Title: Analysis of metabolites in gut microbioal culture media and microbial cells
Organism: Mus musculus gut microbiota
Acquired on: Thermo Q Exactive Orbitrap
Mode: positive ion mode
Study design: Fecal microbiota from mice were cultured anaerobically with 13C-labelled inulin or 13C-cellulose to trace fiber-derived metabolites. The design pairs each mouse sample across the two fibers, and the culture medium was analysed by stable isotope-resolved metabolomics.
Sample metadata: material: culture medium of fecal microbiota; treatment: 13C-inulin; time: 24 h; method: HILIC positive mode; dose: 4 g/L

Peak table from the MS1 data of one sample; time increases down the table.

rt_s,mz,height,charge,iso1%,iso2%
444,190.144,1.3e6,-,-,-
444,189.087,1.0e6,-,-,-
444,142.086,1.0e6,-,-,-
444,173.056,9.6e5,-,-,-
444,196.118,9.3e5,-,-,-
444,260.007,7.9e5,-,-,-
445,152.057,1.4e6,-,-,-
445,317.174,8.1e5,-,-,-
445,156.076,8.0e5,-,-,-
447,159.089,1.9e6,-,-,-
447,268.063,1.4e6,-,-,-
447,114.092,9.1e5,-,-,-
447,112.087,8.0e5,-,-,-
447,246.144,7.0e5,-,-,-
447,260.161,6.9e5,-,-,-
447,384.187,6.6e5,-,-,-
448,189.123,6.5e6,1,21,-
448,280.139,2.8e6,1,22,-
448,476.187,1.3e6,1,23,-
448,251.161,8.7e5,-,-,-
448,289.115,6.7e5,-,-,-
449,250.158,1.4e6,-,-,-
449,192.133,8.9e5,-,-,-
449,109.076,8.0e5,-,-,-
449,286.023,7.2e5,-,-,-
449,236.086,7.0e5,-,-,-
451,248.151,1.9e6,-,-,-
451,249.154,1.1e6,-,-,-
451,292.177,1.0e6,-,-,-
451,238.093,8.9e5,-,-,-
451,290.171,8.0e5,-,-,-
451,254.149,7.9e5,-,-,-
451,190.119,7.0e5,-,-,-
451,165.065,6.9e5,-,-,-
452,298.114,1.7e6,-,-,-
452,117.130,1.2e6,-,-,-
452,237.053,1.1e6,-,-,-
452,300.166,1.1e6,-,-,-
452,183.077,1.0e6,-,-,-
452,133.015,8.5e5,-,-,-
452,250.129,8.0e5,-,-,-
452,484.213,7.8e5,-,-,-
452,198.076,6.6e5,-,-,-
452,219.080,6.5e5,-,-,-
454,267.108,4.6e6,-,-,-
454,252.147,4.2e6,-,-,-
454,360.686,1.8e6,-,-,-
454,250.101,1.7e6,-,-,-
454,385.218,1.1e6,-,-,-
454,344.181,1.0e6,-,-,-
454,100.103,9.0e5,-,-,-
454,185.131,7.3e5,-,-,-
454,526.261,6.6e5,-,-,-
455,181.099,5.2e6,-,-,-
455,189.069,2.6e6,-,-,-
455,160.043,2.2e6,-,-,-
455,362.220,1.7e6,-,-,-
455,357.212,1.3e6,-,-,-
455,589.281,1.3e6,-,-,-
455,154.097,1.0e6,-,-,-
455,364.227,8.7e5,-,-,-
455,582.323,7.7e5,-,-,-
455,250.135,7.2e5,-,-,-
457,331.161,1.8e6,-,-,-
457,465.197,1.5e6,-,-,-
457,243.063,1.5e6,-,-,-
457,213.123,1.2e6,-,-,-
457,343.233,1.2e6,-,-,-
457,171.075,1.1e6,-,-,-
457,341.039,1.1e6,-,-,-
457,241.129,1.0e6,-,-,-
457,137.060,9.5e5,-,-,-
457,129.064,8.3e5,-,-,-
457,100.103,7.5e5,-,-,-
457,249.150,6.9e5,-,-,-
458,130.068,3.0e6,-,-,-
458,363.154,2.4e6,1,32,-
458,143.099,2.4e6,-,-,-
458,318.129,2.3e6,-,-,-
458,127.076,1.9e6,-,-,-
458,168.015,1.5e6,-,-,-
458,272.181,1.1e6,-,-,-
458,155.071,1.1e6,-,-,-
458,169.108,9.0e5,-,-,-
458,186.094,8.2e5,-,-,-
458,111.092,6.9e5,-,-,-
458,243.134,6.8e5,-,-,-
458,215.081,6.4e5,-,-,-
459,139.098,5.8e6,-,-,-
459,170.112,4.9e6,-,-,-
459,247.130,4.5e6,-,-,-
459,304.150,3.8e6,-,-,-
459,211.107,3.1e6,-,-,-
459,268.113,2.8e6,-,-,-
459,212.102,2.8e6,-,-,-
459,162.112,2.7e6,-,-,-
459,231.091,2.7e6,-,-,-
459,255.145,2.6e6,-,-,-
459,172.078,2.5e6,-,-,-
459,251.150,2.4e6,-,-,-
459,115.087,2.3e6,-,-,-
459,120.081,1.8e6,-,-,-
459,178.064,1.6e6,-,-,-
459,279.037,1.5e6,-,-,-
459,234.117,1.3e6,-,-,-
459,232.110,1.3e6,-,-,-
459,240.134,1.2e6,-,-,-
459,261.123,1.2e6,-,-,-
459,142.096,1.1e6,-,-,-
459,91.055,1.1e6,-,-,-
459,220.118,1.0e6,-,-,-
459,195.076,9.4e5,-,-,-
459,225.124,8.9e5,-,-,-
459,167.090,7.9e5,-,-,-
459,209.092,7.8e5,-,-,-
459,177.060,7.8e5,-,-,-
459,242.150,7.7e5,-,-,-
459,361.139,7.6e5,-,-,-
459,472.202,6.6e5,-,-,-
461,182.073,3.6e6,-,-,-
461,289.160,3.1e6,-,-,-
461,121.065,2.9e6,-,-,-
461,182.088,2.9e6,-,-,-
461,118.065,2.2e6,-,-,-
461,183.078,2.1e6,-,-,-
461,348.176,2.1e6,-,-,-
461,107.049,1.6e6,-,-,-
461,387.187,1.3e6,-,-,-
461,182.146,1.1e6,-,-,-
461,226.118,1.1e6,-,-,-
461,314.134,7.9e5,-,-,-
462,174.085,5.3e6,-,-,-
462,188.101,4.7e6,-,-,-
462,148.034,2.9e6,-,-,-
462,168.160,1.8e6,-,-,-
462,250.093,1.7e6,-,-,-
462,302.134,1.5e6,-,-,-
462,303.202,1.4e6,-,-,-
462,364.116,1.2e6,-,-,-
462,310.176,1.1e6,-,-,-
462,223.107,1.1e6,-,-,-
462,398.050,1.0e6,-,-,-
462,391.182,8.5e5,-,-,-
462,164.101,7.1e5,-,-,-
462,206.103,6.7e5,-,-,-
462,398.203,6.3e5,-,-,-
464,138.095,2.0e6,-,-,-
464,146.109,1.9e6,-,-,-
464,170.056,1.8e6,-,-,-
464,187.098,1.8e6,-,-,-
464,367.116,1.3e6,-,-,-
464,137.091,1.2e6,-,-,-
464,182.149,8.5e5,-,-,-
464,182.017,7.7e5,-,-,-
464,148.039,7.4e5,-,-,-
464,92.090,7.3e5,-,-,-
464,95.050,7.2e5,-,-,-
464,165.066,6.4e5,-,-,-
465,194.045,4.9e6,1,15,-
465,266.115,2.6e6,1,29,-
465,277.112,2.6e6,-,-,-
465,124.039,1.6e6,-,-,-
465,275.105,1.6e6,-,-,-
465,277.030,1.4e6,-,-,-
465,256.081,9.8e5,-,-,-
465,282.037,8.5e5,-,-,-
465,276.064,7.6e5,-,-,-
465,175.017,6.4e5,-,-,-
466,229.093,4.6e6,-,-,-
466,165.105,3.9e6,-,-,-
466,412.116,2.5e6,1,18,-
466,222.097,2.4e6,1,21,-
466,129.056,2.3e6,-,-,-
466,214.082,2.0e6,-,-,-
466,272.089,2.0e6,-,-,-
466,102.092,1.8e6,-,-,-
466,136.088,1.6e6,-,-,-
466,215.102,1.6e6,-,-,-
466,164.092,1.6e6,-,-,-
466,353.083,1.5e6,-,-,-
466,400.057,1.5e6,-,-,-
466,212.066,1.5e6,-,-,-
466,88.076,1.5e6,-,-,-
466,265.111,1.4e6,-,-,-
466,186.107,1.0e6,-,-,-
466,230.124,9.5e5,-,-,-
466,288.156,9.0e5,-,-,-
466,226.155,8.7e5,-,-,-
466,254.102,8.6e5,-,-,-
466,277.139,7.4e5,-,-,-
466,171.149,6.7e5,-,-,-
466,261.098,6.7e5,-,-,-
466,281.044,6.6e5,-,-,-
466,302.154,6.5e5,-,-,-
468,327.013,3.2e6,-,-,-
468,167.112,1.8e6,-,-,-
468,207.097,1.6e6,-,-,-
468,161.092,1.4e6,-,-,-
468,292.102,1.3e6,-,-,-
468,575.297,1.2e6,-,-,-
